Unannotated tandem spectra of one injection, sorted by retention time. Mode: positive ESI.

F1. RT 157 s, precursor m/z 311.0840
	239.090/999
	283.079/351
	211.059/233
	209.083/173
	211.094/169
	238.086/160
	265.074/105
	116.028/93
	183.063/93
	214.121/90
	210.056/79
	89.881/77
	107.085/75
	169.861/65
	58.057/60
	69.992/57

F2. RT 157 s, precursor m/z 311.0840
	239.089/999
	283.079/317
	238.086/287
	211.058/263
	211.094/143
	209.083/135
	293.015/100
	183.063/85
	231.994/77
	73.896/74
	210.054/74
	137.087/72
	265.074/70
	302.363/67
	127.073/65
	161.095/64

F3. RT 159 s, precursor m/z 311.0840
	239.089/999
	283.078/246
	211.058/209
	213.114/122
	211.095/104
	265.074/102
	81.070/101
	192.968/94
	238.084/93
	273.296/84
	108.045/83
	64.098/82
	85.925/82
	173.076/81
	193.011/77
	222.903/76

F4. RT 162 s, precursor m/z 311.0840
	239.089/999
	283.079/681
	211.058/404
	238.086/257
	274.235/161
	81.070/158
	209.084/156
	95.086/147
	211.095/143
	69.071/143
	193.001/109

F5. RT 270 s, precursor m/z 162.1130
	138.993/999
	162.112/151
	120.983/70
	79.950/70
	134.060/49
	73.054/47
	103.039/45
	89.868/40

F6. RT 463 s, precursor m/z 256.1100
	57.071/999
	88.076/980
	102.091/438
	55.055/406
	95.086/396
	130.122/370
	116.107/363
	71.086/345
	69.070/295
	244.199/269

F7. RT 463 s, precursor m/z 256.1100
	57.071/999
	88.076/988
	102.092/852
	69.071/399
	67.055/367
	97.102/331
	116.107/324
	238.017/318
	166.053/267

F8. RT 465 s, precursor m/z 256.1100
	57.071/999
	88.076/856
	102.092/756
	81.070/379
	79.055/354
	69.071/346
	77.923/303
	118.075/290
	135.901/284
	85.985/275
	71.086/274
	89.018/258

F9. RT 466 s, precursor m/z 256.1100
	88.076/999
	102.092/885
	57.071/733
	81.070/635
	95.086/523
	69.071/513
	85.940/451
	135.117/437
	105.033/405
	228.945/390

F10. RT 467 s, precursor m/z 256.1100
	57.071/999
	55.055/698
	89.060/626
	88.076/575
	73.035/564
	71.086/546
	71.969/537
	141.818/494

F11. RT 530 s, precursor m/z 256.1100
	88.076/999
	69.070/895
	81.071/837
	74.061/796
	85.934/741
	95.086/738
	109.101/724
	57.071/670
	55.055/618
	215.069/611
	83.086/603
	66.889/593
	88.887/585
	66.895/552
	65.032/497

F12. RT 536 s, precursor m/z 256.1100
	88.076/999
	81.070/735
	57.071/721
	69.071/614
	97.102/421
	102.092/407
	238.187/390
	238.731/374
	71.034/345
	228.133/343
	134.135/327

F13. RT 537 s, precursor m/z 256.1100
	95.086/999
	81.070/985
	57.071/906
	67.055/850
	88.076/846
	74.061/607
	69.071/562
	233.053/551
	102.092/528
	71.086/491
	58.074/461

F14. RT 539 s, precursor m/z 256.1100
	57.071/999
	83.086/828
	69.070/694
	95.086/679
	88.076/651
	239.149/561
	74.060/507
	164.117/469

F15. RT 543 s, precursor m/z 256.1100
	81.070/999
	95.086/968
	88.076/866
	55.055/846
	102.092/829
	109.101/800
	203.179/777
	57.071/771
	203.884/633
	192.899/628
	78.012/626
	67.055/613
	113.954/604

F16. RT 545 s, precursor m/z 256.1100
	57.071/999
	95.086/891
	69.070/846
	55.055/788
	89.060/697
	119.918/691

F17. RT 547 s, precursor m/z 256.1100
	95.086/999
	57.071/911
	69.071/739
	55.055/644
	74.060/548
	89.060/531
	81.070/460
	193.853/459
	71.086/458

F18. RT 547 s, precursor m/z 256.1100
	83.086/999
	88.076/984
	95.086/961
	239.149/936
	57.071/916
	81.070/802
	111.117/756
	121.102/685
	69.071/670
	239.104/641
	160.808/604
	55.055/594
	66.892/587
	59.027/573
	69.935/556
	67.055/512

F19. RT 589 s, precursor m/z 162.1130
	121.064/999
	80.038/594
	81.045/253
	120.056/140
	162.114/140
	122.059/131
	122.084/116
	135.066/106
	122.067/102
	79.030/90
	139.074/83
	159.878/75
	61.976/67
	82.053/66
	85.889/66
	85.955/53

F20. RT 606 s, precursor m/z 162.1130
	121.064/999
	80.037/400
	81.045/185
	120.056/131
	139.074/113
	122.067/94
	93.045/86
	162.114/69
	80.050/66
	96.989/55
	93.117/50
	110.146/47
	84.876/44

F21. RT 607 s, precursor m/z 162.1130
	121.064/999
	80.037/521
	81.045/198
	120.056/189
	82.053/96
	85.966/70
	122.085/67
	96.042/58
	119.138/58
	85.899/58

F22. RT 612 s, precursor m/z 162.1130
	121.064/999
	80.038/463
	120.056/131
	81.045/125
	54.986/61

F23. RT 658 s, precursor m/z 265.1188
	234.136/999
	91.055/656
	192.089/498
	106.073/451
	92.058/390
	114.006/350
	130.085/319
	87.961/311
	53.029/286

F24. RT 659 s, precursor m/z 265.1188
	234.135/999
	91.055/504
	92.058/415
	228.229/364
	105.070/296
	166.953/273
	196.920/271

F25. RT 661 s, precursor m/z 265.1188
	234.135/999
	91.054/529
	85.940/331
	192.088/315
	130.970/302
	152.021/298

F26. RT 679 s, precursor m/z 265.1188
	234.136/999
	105.070/646
	92.058/468
	91.055/445
	72.022/433
	255.019/407
	85.959/406
	159.179/406

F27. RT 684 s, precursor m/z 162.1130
	121.064/999
	80.037/903
	120.056/196
	81.045/143
	139.073/76
	79.030/73
	122.067/66
	122.084/60
	67.001/56
	83.061/54
	54.035/50
	63.899/49

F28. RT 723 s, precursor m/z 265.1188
	180.008/999
	128.954/626
	192.907/432
	66.923/400
	66.026/387

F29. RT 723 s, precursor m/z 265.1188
	180.010/999
	128.954/956
	234.136/704
	85.889/495
	64.978/430
	183.963/417
	108.087/415
	257.110/392
	62.982/379
	166.845/373

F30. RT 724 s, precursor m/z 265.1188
	128.954/999
	196.979/300
	85.932/251
	238.729/197
	110.869/187

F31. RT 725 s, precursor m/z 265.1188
	128.954/999
	205.170/360
	178.159/270
	196.980/223
	62.982/212
	261.996/167
	160.120/152
	59.988/148

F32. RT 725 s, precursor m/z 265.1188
	128.954/999
	59.061/987
	148.088/641
	83.086/634
	81.071/563
	91.054/560
	121.102/515
	206.140/484
	200.763/479
	184.050/384

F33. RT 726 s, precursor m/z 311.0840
	239.089/999
	283.079/589
	311.080/569
	156.077/461
	106.951/364
	90.977/267
	108.045/267
	174.939/221
	211.058/202
	238.086/202
	270.059/181
	211.094/170
	156.011/135
	75.038/110
	81.070/106
	183.064/101
	174.998/100
	182.060/99
	69.070/99
	67.055/96
	103.967/93
	119.085/92

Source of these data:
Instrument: Q Exactive Plus
Preparation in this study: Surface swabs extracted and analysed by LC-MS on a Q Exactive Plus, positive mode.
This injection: run type: standard; method: positive mode, Q Exactive Plus
Title: 06242021-swab-project- -run-by
Tags: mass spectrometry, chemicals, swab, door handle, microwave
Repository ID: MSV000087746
